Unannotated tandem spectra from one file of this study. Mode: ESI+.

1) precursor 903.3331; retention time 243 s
<peaks>
139.0391:999
591.1463:686
</peaks>

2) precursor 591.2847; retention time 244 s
<peaks>
540.2602:788
541.2626:191
579.7686:802
580.7702:140
591.2849:999
</peaks>

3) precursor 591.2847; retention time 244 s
<peaks>
237.0286:277
279.0396:999
591.2892:699
</peaks>

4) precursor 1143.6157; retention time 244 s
<peaks>
540.2602:275
579.7686:280
591.2849:349
599.2715:142
630.2917:131
765.4790:253
783.4887:999
784.4921:522
785.4940:122
801.4994:223
802.5015:113
985.5338:216
986.5382:136
1143.6163:311
</peaks>

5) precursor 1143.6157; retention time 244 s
<peaks>
92.0292:445
125.0963:313
143.1069:999
441.3716:294
</peaks>

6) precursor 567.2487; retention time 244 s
<peaks>
449.0864:674
450.0890:174
451.0927:35
567.2487:999
</peaks>

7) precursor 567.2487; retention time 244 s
<peaks>
92.0267:245
110.0967:651
144.0812:169
415.2005:182
567.2504:999
</peaks>

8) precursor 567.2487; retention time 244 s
<peaks>
92.0296:819
110.0963:999
567.2476:843
</peaks>

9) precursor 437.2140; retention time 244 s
<peaks>
92.0280:223
437.2132:999
</peaks>

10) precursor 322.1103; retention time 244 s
<peaks>
81.0702:999
137.1324:366
249.0280:316
283.1030:400
291.0388:533
</peaks>

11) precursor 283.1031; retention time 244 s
<peaks>
84.9600:999
162.9736:296
180.9843:995
181.9875:583
198.9951:295
</peaks>

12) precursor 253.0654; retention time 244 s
<peaks>
176.0089:530
177.0065:98
191.9778:163
195.9489:90
204.0004:282
219.0103:202
219.9728:276
221.0059:84
223.9437:199
236.9754:170
240.9877:999
242.9832:104
245.0269:72
247.0051:139
</peaks>

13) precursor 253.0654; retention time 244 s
<peaks>
84.9602:618
92.0276:999
180.9842:736
192.9628:524
</peaks>

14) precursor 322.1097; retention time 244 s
<peaks>
283.1024:866
284.1020:68
288.0967:85
322.1097:999
</peaks>

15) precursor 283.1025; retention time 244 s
<peaks>
209.1533:999
234.1028:218
249.0899:204
283.1024:779
</peaks>

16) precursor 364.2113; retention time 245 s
<peaks>
92.0272:999
364.2112:885
</peaks>

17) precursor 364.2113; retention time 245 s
<peaks>
262.1442:744
364.2109:999
</peaks>

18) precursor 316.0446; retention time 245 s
<peaks>
245.0267:154
246.0298:13
248.0263:30
279.0576:39
283.0812:34
301.0706:999
302.0740:179
303.0755:26
316.0447:216
</peaks>

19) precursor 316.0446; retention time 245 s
<peaks>
79.0217:999
121.0286:96
301.0324:113
</peaks>

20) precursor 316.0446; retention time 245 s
<peaks>
79.0217:999
121.0283:128
213.0072:113
</peaks>

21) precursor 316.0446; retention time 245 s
<peaks>
79.0217:999
92.0297:117
121.0284:110
</peaks>

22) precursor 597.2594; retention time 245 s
<peaks>
301.0708:54
425.1224:33
458.1707:38
501.2236:21
597.2594:999
</peaks>

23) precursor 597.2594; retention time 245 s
<peaks>
110.0963:999
174.0915:232
445.2103:125
597.2597:844
</peaks>

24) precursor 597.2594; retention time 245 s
<peaks>
110.0965:887
597.2601:999
</peaks>

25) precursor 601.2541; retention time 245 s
<peaks>
139.0389:526
380.1491:241
601.2498:999
</peaks>

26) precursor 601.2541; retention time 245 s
<peaks>
92.0250:227
139.0388:342
601.2534:999
</peaks>

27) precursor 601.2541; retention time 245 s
<peaks>
92.0247:536
601.2520:999
</peaks>

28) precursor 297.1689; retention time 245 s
<peaks>
285.0825:671
297.1689:999
</peaks>

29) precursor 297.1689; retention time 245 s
<peaks>
79.0217:258
133.9592:258
177.9492:207
195.9600:435
196.9569:179
236.9840:999
</peaks>

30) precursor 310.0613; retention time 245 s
<peaks>
301.1799:434
310.0613:999
</peaks>

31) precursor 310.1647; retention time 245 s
<peaks>
301.1799:461
310.1648:999
</peaks>

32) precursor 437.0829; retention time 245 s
<peaks>
437.0829:999
</peaks>

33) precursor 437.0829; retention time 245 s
<peaks>
92.0293:348
147.0440:687
303.0499:999
398.0760:480
</peaks>

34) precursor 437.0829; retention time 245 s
<peaks>
303.0492:999
</peaks>

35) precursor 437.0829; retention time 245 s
<peaks>
147.0441:799
303.0491:999
</peaks>

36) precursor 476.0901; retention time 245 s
<peaks>
147.0444:481
303.0513:999
398.0783:533
</peaks>

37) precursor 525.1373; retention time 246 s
<peaks>
525.1359:999
</peaks>

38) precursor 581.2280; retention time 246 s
<peaks>
224.0993:309
385.2122:148
447.1925:167
448.1953:60
581.2296:999
</peaks>

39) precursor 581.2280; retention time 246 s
<peaks>
130.0649:230
152.1071:211
581.2255:999
</peaks>

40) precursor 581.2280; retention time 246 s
<peaks>
92.0290:244
130.0655:454
152.1069:326
581.2289:999
</peaks>

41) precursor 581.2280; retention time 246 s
<peaks>
152.1067:812
429.1190:404
581.2270:999
</peaks>

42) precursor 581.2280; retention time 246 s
<peaks>
373.1182:414
429.1783:999
525.1614:410
581.2298:897
</peaks>

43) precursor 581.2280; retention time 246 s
<peaks>
152.1069:573
581.2307:999
</peaks>

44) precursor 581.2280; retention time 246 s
<peaks>
92.0271:383
429.1799:999
581.2252:545
</peaks>

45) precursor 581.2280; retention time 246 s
<peaks>
92.0265:327
130.0649:354
152.1073:343
581.2291:999
</peaks>

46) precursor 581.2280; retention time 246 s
<peaks>
92.0249:999
92.0312:532
</peaks>

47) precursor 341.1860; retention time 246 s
<peaks>
341.1868:999
</peaks>

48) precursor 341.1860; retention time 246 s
<peaks>
341.1871:999
</peaks>

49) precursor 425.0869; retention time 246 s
<peaks>
123.0438:238
147.0439:212
273.0386:999
273.0738:165
425.0838:638
</peaks>

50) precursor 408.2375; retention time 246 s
<peaks>
404.2425:407
408.2374:999
</peaks>

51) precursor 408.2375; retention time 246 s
<peaks>
74.0605:999
408.2348:632
</peaks>

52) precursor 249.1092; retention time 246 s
<peaks>
249.1092:999
</peaks>

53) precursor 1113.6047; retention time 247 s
<peaks>
576.2793:999
577.2817:238
584.2656:397
585.2653:204
753.4781:508
754.4806:245
1113.6057:560
</peaks>

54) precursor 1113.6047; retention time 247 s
<peaks>
125.0962:697
143.1067:999
</peaks>

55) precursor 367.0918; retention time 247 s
<peaks>
92.0276:999
247.0855:905
</peaks>

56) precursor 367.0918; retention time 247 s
<peaks>
247.0851:999
289.0782:679
307.0891:588
</peaks>

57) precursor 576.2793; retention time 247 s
<peaks>
576.2793:999
</peaks>

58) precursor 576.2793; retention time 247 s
<peaks>
576.2787:999
576.7791:773
</peaks>

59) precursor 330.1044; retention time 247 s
<peaks>
330.1044:999
</peaks>

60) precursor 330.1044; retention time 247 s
<peaks>
247.0858:999
289.0765:796
</peaks>

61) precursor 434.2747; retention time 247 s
<peaks>
176.0085:525
191.9773:149
203.9999:286
219.0098:175
219.9723:262
223.9433:207
236.9749:169
240.9872:999
247.0046:132
256.9595:404
264.9697:135
273.9622:299
301.9572:911
319.0011:426
</peaks>

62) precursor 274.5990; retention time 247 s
<peaks>
274.0976:999
274.5991:268
</peaks>

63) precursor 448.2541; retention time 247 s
<peaks>
251.1637:999
</peaks>

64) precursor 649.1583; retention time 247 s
<peaks>
553.1348:362
554.1328:191
588.1725:902
589.1718:234
593.1270:610
594.1278:181
649.1591:999
</peaks>

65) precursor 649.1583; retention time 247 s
<peaks>
355.0807:999
</peaks>

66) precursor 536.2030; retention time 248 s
<peaks>
369.1808:254
536.2030:999
</peaks>

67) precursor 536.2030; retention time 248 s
<peaks>
344.1399:785
536.2023:999
</peaks>

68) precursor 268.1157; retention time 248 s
<peaks>
231.1376:332
268.1157:999
</peaks>

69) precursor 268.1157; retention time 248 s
<peaks>
81.0704:440
220.1041:999
229.1083:500
</peaks>

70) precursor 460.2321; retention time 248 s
<peaks>
460.2321:999
</peaks>

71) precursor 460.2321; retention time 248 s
<peaks>
128.0704:999
460.2300:598
</peaks>

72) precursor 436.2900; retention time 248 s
<peaks>
203.1796:877
221.1901:999
</peaks>

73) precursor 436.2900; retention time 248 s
<peaks>
221.1892:999
</peaks>

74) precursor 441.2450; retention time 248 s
<peaks>
92.0255:236
441.2456:999
</peaks>

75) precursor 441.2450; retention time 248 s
<peaks>
92.0257:270
441.2447:999
</peaks>

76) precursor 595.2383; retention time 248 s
<peaks>
595.2377:999
</peaks>

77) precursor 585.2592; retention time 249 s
<peaks>
198.1380:54
307.1439:482
308.1474:103
309.1598:997
310.1634:221
350.1861:58
362.1499:999
363.1530:236
364.1570:31
387.1730:66
585.2592:589
</peaks>

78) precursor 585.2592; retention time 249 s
<peaks>
110.0962:237
270.1721:187
433.2116:190
585.2596:999
</peaks>

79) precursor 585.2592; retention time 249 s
<peaks>
92.0267:492
110.0963:157
123.0437:159
433.2104:184
585.2574:999
</peaks>

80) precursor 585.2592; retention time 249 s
<peaks>
110.0966:276
270.1719:132
433.2128:160
585.2607:999
</peaks>

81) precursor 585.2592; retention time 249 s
<peaks>
92.0246:274
92.0309:380
433.2120:249
585.2580:999
</peaks>

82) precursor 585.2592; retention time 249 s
<peaks>
92.0291:999
585.2611:780
</peaks>

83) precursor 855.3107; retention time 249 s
<peaks>
647.1747:284
707.1393:892
708.1422:404
855.3112:999
</peaks>

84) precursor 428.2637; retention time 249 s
<peaks>
176.0085:421
191.9773:160
203.9999:305
219.0098:178
219.9722:270
223.9432:216
236.9749:188
240.9871:999
256.9594:363
264.9696:148
273.9622:272
282.0136:139
301.9571:853
319.0010:392
</peaks>

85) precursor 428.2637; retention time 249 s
<peaks>
70.0655:779
81.0702:613
428.2628:999
</peaks>

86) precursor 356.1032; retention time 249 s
<peaks>
205.0495:138
207.0647:382
337.6094:181
356.1031:999
</peaks>

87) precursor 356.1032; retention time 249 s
<peaks>
79.0218:410
119.0492:400
147.0437:401
175.0389:602
207.0648:878
317.0974:999
</peaks>

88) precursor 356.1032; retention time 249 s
<peaks>
92.0272:428
175.0387:460
207.0652:999
317.0964:677
</peaks>

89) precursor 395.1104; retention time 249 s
<peaks>
205.0495:138
207.0647:382
287.0912:212
307.1536:177
311.1485:298
312.1517:75
356.1031:999
357.1032:73
369.1172:423
370.1210:85
395.1104:422
</peaks>

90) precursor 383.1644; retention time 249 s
<peaks>
383.1644:999
</peaks>

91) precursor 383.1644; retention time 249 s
<peaks>
92.0272:999
302.1378:362
383.1628:865
</peaks>
